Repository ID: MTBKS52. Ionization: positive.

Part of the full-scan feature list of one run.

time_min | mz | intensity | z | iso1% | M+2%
12.60 | 301.132 | 3.9e1 | - | - | -
12.61 | 223.984 | 2.3e1 | - | - | -
12.61 | 144.977 | 1.1e1 | - | - | -
12.61 | 468.381 | 1.1e1 | - | - | -
12.61 | 274.889 | 8.3e0 | - | - | -
12.62 | 140.953 | 2.1e1 | - | - | -
12.63 | 112.514 | 2.5e1 | - | - | -
12.63 | 143.958 | 3.7e1 | - | - | -
12.63 | 157.077 | 2.0e1 | - | - | -
12.64 | 241.875 | 2.3e1 | - | - | -
12.64 | 128.944 | 1.9e1 | - | - | -
12.66 | 556.438 | 9.1e0 | - | - | -
12.66 | 169.969 | 8.1e0 | - | - | -
12.67 | 111.517 | 4.1e1 | - | - | -
12.67 | 115.959 | 2.6e1 | - | - | -
12.68 | 141.978 | 3.3e1 | - | - | -
12.68 | 101.504 | 1.0e1 | - | - | -
12.68 | 101.069 | 1.6e1 | - | - | -
12.68 | 100.950 | 8.1e0 | - | - | -
12.69 | 473.332 | 3.1e1 | - | - | -
12.69 | 130.961 | 1.3e1 | - | - | -
12.69 | 114.010 | 9.1e0 | - | - | -
12.70 | 165.980 | 2.3e1 | - | - | -
12.71 | 195.989 | 8.1e0 | - | - | -
12.73 | 158.958 | 4.4e1 | - | - | -
12.73 | 113.011 | 2.6e1 | - | - | -
12.73 | 140.991 | 2.5e1 | - | - | -
12.74 | 429.309 | 3.5e1 | 1 | 44 | -
12.74 | 115.963 | 3.0e1 | - | - | -
12.74 | 112.959 | 9.9e0 | - | - | -
12.74 | 182.958 | 3.1e1 | - | - | -
12.75 | 184.979 | 4.6e1 | - | - | -
12.77 | 517.346 | 1.5e1 | - | - | -
12.77 | 108.961 | 8.1e0 | - | - | -
12.78 | 241.881 | 2.5e1 | - | - | -
12.79 | 141.956 | 3.9e1 | - | - | -
12.79 | 130.959 | 1.4e1 | - | - | -
12.79 | 243.877 | 2.8e1 | - | - | -
12.79 | 130.961 | 1.2e1 | - | - | -
12.79 | 100.952 | 9.5e0 | - | - | -
12.80 | 100.009 | 1.9e1 | - | - | -
12.80 | 156.985 | 1.7e1 | - | - | -
12.80 | 140.948 | 1.4e1 | - | - | -
12.81 | 111.518 | 4.6e1 | - | - | -
12.81 | 101.004 | 1.0e1 | - | - | -
12.82 | 429.303 | 4.9e1 | - | - | -
12.82 | 408.337 | 9.1e0 | - | - | -
12.83 | 338.278 | 1.5e1 | - | - | -
12.83 | 284.913 | 1.4e1 | - | - | -
12.83 | 407.330 | 1.3e1 | - | - | -
12.83 | 138.967 | 1.2e1 | - | - | -
12.84 | 145.952 | 2.0e1 | - | - | -
12.85 | 473.330 | 3.3e1 | - | - | -
12.85 | 128.949 | 1.9e1 | - | - | -
12.85 | 386.274 | 1.3e1 | - | - | -
12.85 | 101.506 | 1.1e1 | - | - | -
12.85 | 245.875 | 8.1e0 | - | - | -
12.86 | 182.965 | 4.2e1 | - | - | -
12.86 | 110.015 | 3.1e1 | - | - | -
12.86 | 101.503 | 8.1e0 | - | - | -
12.88 | 143.954 | 3.7e1 | - | - | -
12.88 | 113.010 | 1.9e1 | - | - | -
12.89 | 143.068 | 1.0e1 | - | - | -
12.90 | 158.958 | 4.6e1 | - | - | -
12.90 | 509.280 | 1.4e1 | - | - | -
12.90 | 138.968 | 1.4e1 | - | - | -
12.92 | 112.514 | 2.5e1 | - | - | -
12.92 | 100.007 | 1.8e1 | - | - | -
12.92 | 245.870 | 1.3e1 | - | - | -
12.92 | 117.957 | 1.1e1 | - | - | -
12.94 | 165.984 | 1.9e1 | - | - | -
12.95 | 111.514 | 4.5e1 | - | - | -
12.95 | 385.286 | 4.3e1 | - | - | -
12.95 | 178.987 | 1.0e1 | - | - | -
12.97 | 143.063 | 1.3e1 | - | - | -
12.98 | 338.276 | 1.1e1 | - | - | -
12.99 | 341.252 | 1.9e1 | - | - | -
13.01 | 140.991 | 3.2e1 | - | - | -
13.01 | 101.005 | 1.0e1 | - | - | -
13.01 | 570.441 | 8.1e0 | - | - | -
13.02 | 143.956 | 5.1e1 | - | - | -
13.02 | 108.963 | 1.1e1 | - | - | -
13.03 | 509.277 | 9.1e0 | - | - | -
13.04 | 184.978 | 5.2e1 | - | - | -
13.04 | 111.517 | 5.1e1 | - | - | -
13.05 | 341.258 | 3.7e1 | - | - | -
13.05 | 156.987 | 1.0e1 | - | - | -
13.06 | 100.008 | 2.1e1 | - | - | -
13.06 | 117.955 | 1.5e1 | - | - | -
13.06 | 138.970 | 1.1e1 | - | - | -
13.06 | 531.375 | 9.1e0 | - | - | -
13.07 | 113.962 | 2.3e1 | - | - | -
13.08 | 154.967 | 2.3e1 | - | - | -
13.08 | 101.068 | 1.7e1 | - | - | -
13.09 | 112.516 | 2.2e1 | - | - | -
13.10 | 141.979 | 3.0e1 | - | - | -
13.10 | 117.960 | 1.5e1 | - | - | -
13.11 | 186.969 | 3.4e1 | - | - | -
13.12 | 165.976 | 1.7e1 | - | - | -
13.12 | 165.981 | 2.0e1 | - | - | -
13.12 | 110.516 | 8.1e0 | - | - | -
13.17 | 154.963 | 2.1e1 | - | - | -
13.17 | 167.988 | 1.0e1 | - | - | -
13.17 | 158.954 | 3.9e1 | - | - | -
13.17 | 143.065 | 9.1e0 | - | - | -
13.18 | 157.083 | 2.0e1 | - | - | -
13.18 | 101.506 | 1.5e1 | - | - | -
13.19 | 101.502 | 1.2e1 | - | - | -
13.20 | 113.961 | 2.8e1 | - | - | -
13.20 | 297.234 | 1.3e1 | - | - | -
13.21 | 243.881 | 2.6e1 | - | - | -
13.21 | 128.944 | 1.2e1 | - | - | -
13.22 | 137.955 | 1.3e1 | - | - | -
13.22 | 151.977 | 9.3e0 | - | - | -
13.23 | 138.971 | 1.6e1 | - | - | -
13.23 | 157.999 | 9.3e0 | - | - | -
13.23 | 243.877 | 3.0e1 | - | - | -
13.24 | 117.958 | 1.2e1 | - | - | -
13.25 | 143.956 | 5.7e1 | - | - | -
13.26 | 184.983 | 5.5e1 | - | - | -
13.26 | 125.959 | 1.1e1 | - | - | -
13.28 | 140.993 | 2.8e1 | - | - | -
13.29 | 112.514 | 3.4e1 | - | - | -
13.29 | 101.503 | 9.5e0 | - | - | -
13.32 | 115.961 | 3.1e1 | - | - | -
13.32 | 435.242 | 1.1e1 | - | - | -
13.33 | 154.962 | 1.7e1 | - | - | -
13.33 | 101.964 | 1.2e1 | - | - | -
13.33 | 101.008 | 1.0e1 | - | - | -
13.34 | 140.990 | 3.7e1 | - | - | -
13.34 | 156.982 | 1.2e1 | - | - | -
13.34 | 457.225 | 1.1e1 | - | - | -
13.35 | 182.958 | 3.7e1 | - | - | -
13.35 | 142.987 | 2.1e1 | - | - | -
13.35 | 128.947 | 1.1e1 | - | - | -
13.36 | 128.952 | 1.5e1 | - | - | -
13.37 | 158.958 | 3.3e1 | - | - | -
13.37 | 313.891 | 1.0e1 | - | - | -
13.38 | 113.958 | 2.1e1 | - | - | -
13.38 | 153.952 | 1.0e1 | - | - | -
13.38 | 100.955 | 9.1e0 | - | - | -
13.38 | 256.910 | 9.1e0 | - | - | -
13.39 | 241.879 | 2.1e1 | - | - | -
13.39 | 113.012 | 3.4e1 | - | - | -
13.39 | 157.075 | 2.0e1 | - | - | -
13.40 | 140.994 | 3.5e1 | - | - | -
13.41 | 165.988 | 1.9e1 | - | - | -
13.42 | 102.028 | 9.1e0 | - | - | -
13.42 | 527.214 | 8.9e0 | - | - | -
13.43 | 537.170 | 9.6e0 | - | - | -
13.44 | 243.884 | 2.7e1 | - | - | -
13.44 | 487.356 | 1.7e1 | - | - | -
13.44 | 443.325 | 1.4e1 | - | - | -
13.45 | 505.235 | 6.3e1 | 1 | 31 | -
13.45 | 578.537 | 8.1e0 | - | - | -
13.46 | 270.085 | 1.6e1 | - | - | -
13.46 | 125.959 | 9.1e0 | - | - | -
13.47 | 157.082 | 2.2e1 | - | - | -
13.48 | 465.240 | 5.7e1 | - | - | -
13.48 | 142.988 | 1.8e1 | - | - | -
13.50 | 447.232 | 3.2e1 | - | - | -
13.50 | 541.171 | 1.7e1 | - | - | -
13.50 | 270.094 | 1.3e1 | - | - | -
13.50 | 113.013 | 2.6e1 | - | - | -
13.50 | 509.277 | 8.1e0 | - | - | -
13.51 | 443.318 | 1.7e1 | - | - | -
13.53 | 465.251 | 4.8e1 | - | - | -
13.53 | 539.181 | 3.3e1 | - | - | -
13.53 | 243.877 | 3.2e1 | - | - | -
13.53 | 312.257 | 2.8e1 | - | - | -
13.53 | 101.070 | 2.1e1 | - | - | -
13.53 | 114.013 | 8.1e0 | - | - | -
13.54 | 128.947 | 1.3e1 | - | - | -
13.55 | 182.963 | 3.6e1 | - | - | -
13.55 | 113.961 | 2.4e1 | - | - | -
13.55 | 142.984 | 1.6e1 | - | - | -
13.57 | 100.010 | 1.9e1 | - | - | -
13.57 | 144.987 | 1.1e1 | - | - | -
13.58 | 112.513 | 3.0e1 | - | - | -
13.58 | 137.963 | 1.2e1 | - | - | -
13.59 | 140.993 | 3.5e1 | - | - | -
13.59 | 113.014 | 2.7e1 | - | - | -
13.59 | 101.502 | 9.1e0 | - | - | -
13.60 | 184.980 | 6.2e1 | - | - | -
13.60 | 156.986 | 1.0e1 | - | - | -
13.60 | 153.954 | 8.1e0 | - | - | -
13.61 | 157.080 | 2.3e1 | - | - | -
13.61 | 506.239 | 2.0e1 | - | - | -
13.61 | 195.981 | 8.9e0 | - | - | -
13.62 | 154.964 | 2.0e1 | - | - | -
13.62 | 117.955 | 1.8e1 | - | - | -
13.62 | 101.007 | 8.9e0 | - | - | -
13.62 | 112.106 | 8.1e0 | - | - | -
13.63 | 491.267 | 1.1e1 | - | - | -
13.64 | 111.517 | 5.8e1 | - | - | -
13.64 | 447.239 | 3.0e1 | - | - | -
13.64 | 186.973 | 2.8e1 | - | - | -
13.64 | 312.248 | 2.3e1 | - | - | -
13.64 | 539.191 | 2.2e1 | - | - | -
13.64 | 143.069 | 1.4e1 | - | - | -
13.64 | 128.946 | 1.2e1 | - | - | -
13.66 | 245.878 | 1.7e1 | - | - | -
13.66 | 540.533 | 9.1e0 | - | - | -
13.66 | 630.562 | 8.1e0 | - | - | -
13.67 | 113.012 | 3.3e1 | - | - | -
13.67 | 101.505 | 1.2e1 | - | - | -
13.67 | 125.967 | 1.0e1 | - | - | -
13.68 | 144.978 | 1.1e1 | - | - | -
13.69 | 165.981 | 1.8e1 | - | - | -
13.70 | 182.959 | 4.2e1 | - | - | -
13.70 | 100.011 | 1.9e1 | - | - | -
13.70 | 284.897 | 1.7e1 | - | - | -
13.71 | 139.986 | 6.4e1 | - | - | -
13.71 | 505.239 | 5.7e1 | - | - | -
13.71 | 112.514 | 3.1e1 | - | - | -
13.73 | 302.965 | 1.3e1 | - | - | -
13.74 | 632.588 | 1.2e1 | - | - | -
13.76 | 101.508 | 1.3e1 | - | - | -
13.76 | 101.002 | 1.0e1 | - | - | -
13.78 | 580.557 | 1.1e1 | - | - | -
13.78 | 751.516 | 9.1e0 | - | - | -
13.78 | 143.064 | 8.1e0 | - | - | -
13.78 | 186.974 | 3.5e1 | - | - | -
13.78 | 564.541 | 1.0e1 | - | - | -
13.78 | 125.972 | 8.6e0 | - | - | -
13.78 | 153.956 | 8.1e0 | - | - | -
13.79 | 223.986 | 2.6e1 | - | - | -
13.79 | 101.068 | 1.9e1 | - | - | -
13.79 | 399.301 | 1.5e1 | - | - | -
13.80 | 182.963 | 4.8e1 | - | - | -
13.80 | 466.433 | 1.1e1 | - | - | -
13.82 | 550.509 | 9.1e0 | - | - | -
13.83 | 243.880 | 4.1e1 | - | - | -
13.83 | 101.502 | 8.7e0 | - | - | -
13.84 | 158.960 | 2.1e1 | - | - | -
13.84 | 341.256 | 1.7e1 | - | - | -
13.85 | 157.076 | 2.2e1 | - | - | -
13.85 | 100.960 | 1.3e1 | - | - | -
13.87 | 184.978 | 5.8e1 | - | - | -
13.87 | 128.948 | 1.4e1 | - | - | -
13.88 | 186.977 | 3.6e1 | - | - | -
13.88 | 245.876 | 2.7e1 | - | - | -
13.88 | 156.986 | 1.1e1 | - | - | -
13.89 | 284.911 | 2.0e1 | - | - | -
13.90 | 634.614 | 8.1e0 | - | - | -
13.91 | 440.412 | 9.1e0 | - | - | -
13.92 | 113.960 | 2.4e1 | - | - | -
13.92 | 101.502 | 1.2e1 | - | - | -
13.92 | 568.553 | 9.1e0 | - | - | -
13.93 | 536.490 | 1.1e1 | - | - | -
13.94 | 154.962 | 1.7e1 | - | - | -
13.94 | 117.956 | 1.4e1 | - | - | -
13.94 | 137.967 | 1.3e1 | - | - | -
13.94 | 526.394 | 9.1e0 | - | - | -
13.94 | 566.552 | 1.1e1 | - | - | -
13.95 | 590.534 | 9.1e0 | - | - | -
13.97 | 101.006 | 1.1e1 | - | - | -
13.97 | 438.384 | 8.1e0 | - | - | -
13.98 | 141.979 | 4.3e1 | - | - | -
13.98 | 256.902 | 1.3e1 | - | - | -
13.99 | 580.570 | 1.5e1 | - | - | -
14.00 | 115.965 | 2.6e1 | - | - | -
14.00 | 143.065 | 9.1e0 | - | - | -
14.00 | 474.390 | 9.1e0 | - | - | -
14.00 | 621.599 | 8.1e0 | - | - | -
14.00 | 223.985 | 3.2e1 | - | - | -
14.00 | 112.947 | 8.2e0 | - | - | -
14.01 | 608.591 | 1.5e1 | - | - | -
14.01 | 839.496 | 1.0e1 | - | - | -
14.01 | 144.980 | 9.7e0 | - | - | -
14.01 | 185.985 | 9.1e0 | - | - | -
14.02 | 464.407 | 1.2e1 | - | - | -
14.02 | 313.218 | 1.0e1 | - | - | -
14.02 | 661.652 | 8.1e0 | - | - | -
14.03 | 494.468 | 8.1e0 | - | - | -
14.04 | 616.587 | 8.3e0 | - | - | -
14.05 | 243.877 | 4.5e1 | - | - | -
14.06 | 101.071 | 2.2e1 | - | - | -
14.06 | 355.286 | 1.4e1 | - | - | -
14.06 | 165.991 | 1.4e1 | - | - | -
14.06 | 588.522 | 9.1e0 | - | - | -
14.06 | 101.013 | 8.7e0 | - | - | -
14.07 | 110.014 | 2.5e1 | - | - | -
14.07 | 128.951 | 8.1e0 | - | - | -
14.08 | 575.404 | 1.7e1 | - | - | -
14.08 | 142.992 | 1.3e1 | - | - | -
14.08 | 313.899 | 1.2e1 | - | - | -
14.09 | 564.520 | 1.6e1 | - | - | -
14.09 | 117.950 | 1.0e1 | - | - | -
14.10 | 241.880 | 2.5e1 | - | - | -
14.10 | 538.520 | 1.6e1 | - | - | -
14.10 | 138.970 | 1.3e1 | - | - | -
14.10 | 101.005 | 1.1e1 | - | - | -
14.10 | 552.537 | 1.3e1 | - | - | -
14.10 | 440.396 | 9.1e0 | - | - | -
14.11 | 101.068 | 3.1e1 | - | - | -
14.11 | 154.965 | 1.1e1 | - | - | -
14.12 | 113.960 | 1.8e1 | - | - | -
14.12 | 478.438 | 1.8e1 | - | - | -
14.13 | 594.567 | 1.7e1 | - | - | -
14.13 | 154.972 | 1.2e1 | - | - | -
14.14 | 564.542 | 1.8e1 | - | - | -
14.14 | 538.530 | 1.3e1 | - | - | -
14.15 | 751.494 | 1.6e1 | - | - | -
14.15 | 256.911 | 1.5e1 | - | - | -
14.15 | 636.621 | 1.2e1 | - | - | -
14.16 | 182.962 | 4.5e1 | - | - | -
14.16 | 165.982 | 2.1e1 | - | - | -
14.16 | 506.455 | 1.3e1 | - | - | -
14.17 | 223.986 | 3.0e1 | - | - | -
14.17 | 575.398 | 1.3e1 | - | - | -
14.18 | 158.957 | 2.2e1 | - | - | -
14.18 | 313.889 | 1.1e1 | - | - | -
14.18 | 560.490 | 9.1e0 | - | - | -
14.18 | 438.406 | 8.6e0 | - | - | -
14.19 | 186.976 | 3.6e1 | - | - | -
14.19 | 632.603 | 1.4e1 | - | - | -
14.19 | 562.489 | 9.1e0 | - | - | -
14.20 | 100.949 | 1.2e1 | - | - | -
14.21 | 548.502 | 1.4e1 | - | - | -
14.21 | 114.012 | 1.3e1 | - | - | -
14.21 | 552.541 | 2.0e1 | - | - | -
14.21 | 183.954 | 1.2e1 | - | - | -
14.21 | 622.613 | 1.2e1 | - | - | -
14.22 | 141.976 | 3.5e1 | - | - | -
14.22 | 504.440 | 1.2e1 | - | - | -
14.22 | 101.505 | 1.2e1 | - | - | -
14.22 | 137.958 | 1.1e1 | - | - | -
14.23 | 284.901 | 1.7e1 | - | - | -
14.23 | 101.005 | 1.1e1 | - | - | -
14.23 | 117.953 | 8.8e0 | - | - | -
14.24 | 638.644 | 1.7e1 | - | - | -
14.24 | 399.305 | 1.6e1 | - | - | -
14.24 | 608.597 | 1.2e1 | - | - | -
14.25 | 182.957 | 4.9e1 | - | - | -
14.25 | 113.011 | 3.2e1 | - | - | -
14.25 | 558.495 | 1.1e1 | - | - | -
14.26 | 115.964 | 2.8e1 | - | - | -
14.26 | 576.534 | 2.0e1 | - | - | -
14.27 | 101.069 | 2.3e1 | - | - | -
14.27 | 243.879 | 4.7e1 | - | - | -
14.27 | 514.505 | 9.0e0 | - | - | -
14.28 | 604.579 | 1.3e1 | - | - | -
14.29 | 157.080 | 2.7e1 | - | - | -
14.29 | 145.948 | 2.6e1 | - | - | -
14.29 | 648.615 | 1.5e1 | - | - | -
14.29 | 101.962 | 1.0e1 | - | - | -
14.29 | 624.625 | 9.7e0 | - | - | -
14.30 | 465.246 | 5.3e1 | - | - | -
14.30 | 506.453 | 2.1e1 | - | - | -
14.30 | 609.622 | 1.4e1 | - | - | -
14.31 | 619.572 | 1.2e1 | - | - | -
14.32 | 142.985 | 2.2e1 | - | - | -
14.32 | 113.961 | 1.1e1 | - | - | -
14.32 | 114.066 | 8.1e0 | - | - | -
14.32 | 111.514 | 4.9e1 | - | - | -
14.32 | 490.422 | 1.4e1 | - | - | -
14.32 | 518.456 | 1.2e1 | - | - | -
14.32 | 117.956 | 1.0e1 | - | - | -
14.32 | 650.639 | 9.6e0 | - | - | -
14.33 | 586.516 | 9.1e0 | - | - | -
14.34 | 182.957 | 4.1e1 | - | - | -
14.34 | 110.016 | 2.3e1 | - | - | -
14.34 | 566.561 | 1.7e1 | - | - | -
14.34 | 580.565 | 1.6e1 | - | - | -
14.34 | 520.476 | 1.3e1 | - | - | -
14.34 | 101.007 | 1.0e1 | - | - | -
14.34 | 795.528 | 8.1e0 | - | - | -
14.36 | 223.988 | 2.6e1 | - | - | -
14.36 | 284.901 | 1.9e1 | - | - | -
14.36 | 468.434 | 1.8e1 | - | - | -
14.36 | 620.608 | 1.6e1 | - | - | -
14.36 | 114.012 | 1.2e1 | - | - | -
14.37 | 608.578 | 1.7e1 | - | - | -
14.37 | 464.415 | 1.4e1 | - | - | -
14.37 | 674.651 | 1.2e1 | - | - | -
14.37 | 479.423 | 1.1e1 | - | - | -
14.37 | 648.641 | 1.0e1 | - | - | -
14.38 | 443.325 | 2.0e1 | - | - | -
14.38 | 256.901 | 1.4e1 | - | - | -
14.38 | 101.505 | 1.2e1 | - | - | -
14.38 | 619.598 | 8.3e0 | - | - | -
14.38 | 399.299 | 2.2e1 | - | - | -
14.38 | 440.413 | 1.2e1 | - | - | -
14.39 | 186.975 | 4.2e1 | - | - | -
14.39 | 554.537 | 1.5e1 | - | - | -
14.39 | 143.063 | 9.1e0 | - | - | -
14.40 | 648.641 | 1.0e1 | - | - | -
14.41 | 145.953 | 3.1e1 | - | - | -
14.41 | 550.529 | 2.0e1 | - | - | -
14.41 | 618.571 | 1.7e1 | - | - | -
14.41 | 676.670 | 1.0e1 | - | - | -
14.41 | 589.548 | 8.1e0 | - | - | -
14.42 | 157.082 | 2.2e1 | - | - | -
14.42 | 165.983 | 2.1e1 | - | - | -
14.42 | 580.570 | 2.0e1 | - | - | -
14.42 | 137.962 | 1.3e1 | - | - | -
14.43 | 520.464 | 1.8e1 | - | - | -
14.43 | 138.976 | 1.1e1 | - | - | -
14.43 | 661.614 | 8.1e0 | - | - | -
